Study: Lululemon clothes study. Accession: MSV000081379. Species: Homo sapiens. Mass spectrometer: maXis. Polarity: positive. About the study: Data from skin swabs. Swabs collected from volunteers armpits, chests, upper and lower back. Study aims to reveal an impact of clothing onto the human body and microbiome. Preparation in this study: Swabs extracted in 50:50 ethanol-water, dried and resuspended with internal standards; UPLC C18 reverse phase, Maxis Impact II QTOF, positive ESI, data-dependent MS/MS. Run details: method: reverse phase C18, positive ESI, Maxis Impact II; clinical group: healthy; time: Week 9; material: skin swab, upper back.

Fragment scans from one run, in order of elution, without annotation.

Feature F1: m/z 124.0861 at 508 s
(123.0910,16),(123.1180,10),(124.0359,10),(124.0866,100)

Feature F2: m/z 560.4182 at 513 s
(115.0728,18),(115.1125,35),(117.0935,29),(173.1527,100),(175.1338,33),(231.1934,23),(233.1709,58),(243.1752,14),(293.2286,15),(330.7403,18),
(349.2529,25),(365.2838,15),(367.2703,14),(367.7276,14)

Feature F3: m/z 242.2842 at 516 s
(123.0783,21),(242.2846,100)

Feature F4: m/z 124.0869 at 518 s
(123.0922,10),(123.9703,7),(124.0190,12),(124.0368,7),(124.0875,100)

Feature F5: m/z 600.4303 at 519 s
(81.0318,18),(115.1123,89),(117.0911,61),(118.0953,12),(173.1537,100),(174.1538,15),(175.1331,56),(185.1313,13),(231.1943,17),(233.1738,20),
(234.1651,12),(249.2012,15),(347.2755,15),(503.3432,15)

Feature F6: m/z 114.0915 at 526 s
(113.0733,21),(114.0912,100),(114.1356,10)

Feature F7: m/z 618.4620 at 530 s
(115.1119,50),(116.1170,20),(117.0910,78),(169.1322,16),(173.0944,16),(173.1537,50),(175.1347,100),(176.1394,28),(233.1769,59),(234.1761,27),
(289.2393,17),(291.2207,31),(349.2694,21),(579.6703,16)

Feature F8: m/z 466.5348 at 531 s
(127.1503,10),(156.0919,14),(243.2844,9),(249.9550,9),(278.0377,9),(283.2655,6),(400.8931,7),(432.9376,6),(449.4049,6),(449.4471,7),
(464.3840,9),(466.5327,100)

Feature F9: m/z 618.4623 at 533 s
(101.0962,17),(115.0758,12),(115.1120,26),(117.0905,100),(173.1524,49),(174.1387,11),(175.1337,52),(177.1449,12),(231.1969,22),(234.1753,11),
(262.8238,13),(291.2155,14),(309.2261,20),(408.3051,13)

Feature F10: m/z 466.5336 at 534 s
(115.1143,12),(243.2812,19),(267.1548,8),(319.1744,15),(394.8155,11),(448.4132,12),(462.0522,9),(463.7961,7),(466.5320,100)

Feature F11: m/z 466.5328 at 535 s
(95.0474,7),(103.9851,14),(115.1142,14),(173.1570,18),(174.1622,14),(242.2817,15),(267.1479,11),(299.1614,9),(302.8549,10),(432.0175,12),
(451.3864,9),(462.7968,6),(464.4820,8),(466.5348,100)

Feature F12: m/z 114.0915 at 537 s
(114.0906,100)

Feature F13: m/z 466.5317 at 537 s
(190.9036,11),(198.8879,6),(246.8408,6),(275.2083,18),(308.8204,16),(311.1485,17),(319.0990,7),(427.9495,11),(452.3807,13),(462.7020,11),
(463.2548,6),(464.2025,11),(464.4987,14),(466.5306,100)

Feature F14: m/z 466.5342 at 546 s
(133.0877,17),(175.1227,12),(191.9563,10),(197.1282,14),(224.0576,13),(229.1539,15),(242.2847,11),(248.1662,12),(267.1478,12),(291.2166,8),
(307.1709,8),(395.2145,13),(451.3523,21),(466.5313,100)

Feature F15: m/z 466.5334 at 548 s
(225.0934,10),(236.1249,20),(288.8326,16),(308.8033,7),(317.0679,14),(330.0961,4),(338.1151,14),(351.3406,8),(355.2635,9),(375.7911,13),
(385.2855,14),(414.2724,13),(447.2581,11),(466.5331,100)

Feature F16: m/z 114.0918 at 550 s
(114.0738,32),(114.0915,100)

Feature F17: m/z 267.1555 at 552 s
(96.9184,17),(101.0713,23),(153.0783,17),(231.8751,15),(248.9134,18),(249.1445,20),(250.1214,15),(267.1557,100)

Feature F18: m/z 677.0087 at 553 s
(101.0956,32),(115.0799,16),(115.1130,63),(116.1149,19),(117.0920,83),(117.1081,19),(159.1393,22),(173.1540,100),(175.1339,62),(233.1769,65),
(291.2143,32),(331.2582,17),(358.8266,17),(383.1519,20)

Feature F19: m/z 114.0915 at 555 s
(97.0658,18),(114.0919,100)

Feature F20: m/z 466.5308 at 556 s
(82.9463,15),(133.0858,19),(183.0997,25),(200.8565,22),(232.1973,20),(251.1309,18),(259.0826,23),(298.7936,27),(309.1154,17),(349.2316,23),
(424.7353,21),(432.2047,6),(464.3800,12),(466.5348,100)

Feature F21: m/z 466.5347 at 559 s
(133.0785,15),(212.9226,12),(214.2614,20),(224.0963,24),(238.0473,12),(301.0759,15),(385.1951,15),(405.8919,19),(421.8373,9),(464.3786,15),
(466.5300,100)

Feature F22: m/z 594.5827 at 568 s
(87.0493,27),(117.0883,51),(175.1279,28),(175.1727,24),(232.1815,30),(308.2818,30),(309.3212,24),(326.3028,73),(354.3347,53),(355.3367,24),
(359.3626,32),(486.3256,24),(592.6193,28),(594.5829,100)

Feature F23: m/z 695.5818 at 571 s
(101.0936,18),(140.1074,18),(175.0969,12),(190.9022,12),(233.0387,13),(269.1379,14),(284.2655,12),(328.1026,12),(457.3688,17),(467.3030,17),
(641.9360,14),(650.9945,13),(693.5909,21),(695.5786,100)

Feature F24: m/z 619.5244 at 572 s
(115.0739,20),(159.0946,24),(197.1260,26),(234.2259,19),(260.1930,28),(261.1351,19),(365.1325,20),(389.2548,26),(410.2742,19),(424.4072,19),
(583.3976,19),(617.4651,24),(617.8710,33),(619.5283,100)

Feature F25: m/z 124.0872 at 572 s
(84.0800,9),(124.0869,100)

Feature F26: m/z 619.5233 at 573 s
(157.1210,18),(173.1519,16),(175.1368,24),(234.1797,18),(251.1905,22),(282.6923,20),(301.2284,23),(377.1938,17),(377.2441,21),(437.2697,26),
(487.3411,16),(556.4089,20),(617.8103,17),(619.5261,100)

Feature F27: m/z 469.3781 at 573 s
(97.0990,16),(123.0761,20),(191.1406,20),(211.0874,13),(287.1695,19),(302.0688,20),(385.1604,18),(446.9549,16),(466.3726,25),(466.5370,43),
(467.2331,20),(467.5408,25),(467.7972,11),(469.3792,100)

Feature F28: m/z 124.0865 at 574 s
(123.0914,10),(123.9524,3),(124.0123,3),(124.0389,3),(124.0860,100),(124.1299,2)

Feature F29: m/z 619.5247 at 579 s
(80.9593,10),(141.1601,9),(220.8465,8),(233.1715,8),(236.2346,17),(290.8255,9),(307.1321,10),(365.1347,8),(449.0783,11),(458.2914,12),
(573.3566,9),(608.9213,8),(617.4080,8),(619.5216,100)

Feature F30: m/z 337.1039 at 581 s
(80.9469,16),(122.0597,15),(135.0061,18),(167.0638,9),(196.8656,15),(209.8277,5),(317.1990,7),(319.2417,16),(335.1372,18),(335.1854,10),
(337.1059,100)

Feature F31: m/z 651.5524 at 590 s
(244.8492,12),(262.1108,12),(284.2690,11),(314.0717,11),(363.2280,13),(365.1358,11),(481.0838,12),(534.9460,11),(596.6315,13),(648.1057,12),
(648.4284,17),(648.5975,12),(649.4499,10),(651.5516,100)

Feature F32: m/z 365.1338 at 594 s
(80.9491,16),(82.9429,23),(196.8608,14),(198.8637,17),(263.2057,22),(287.2622,30),(363.1609,24),(363.2026,25),(363.2899,9),(365.1378,100)

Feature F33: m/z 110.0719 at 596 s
(109.0764,25),(109.3219,8),(110.0708,100)

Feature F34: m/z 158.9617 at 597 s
(90.9775,100),(115.9686,31)

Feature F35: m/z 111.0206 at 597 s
(93.0699,100)

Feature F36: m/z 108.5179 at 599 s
(77.0005,53),(89.0092,48),(89.9609,46),(90.9492,28),(91.9433,38),(92.9428,30),(96.9281,33),(97.0105,41),(98.0085,47),(98.9641,28),
(100.0149,100),(100.9611,36)

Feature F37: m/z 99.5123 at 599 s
(76.9377,24),(80.0196,32),(88.0048,52),(88.0256,33),(97.0099,100),(98.0066,60)

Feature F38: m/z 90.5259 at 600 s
(79.0180,100),(88.0162,19),(90.5243,46)
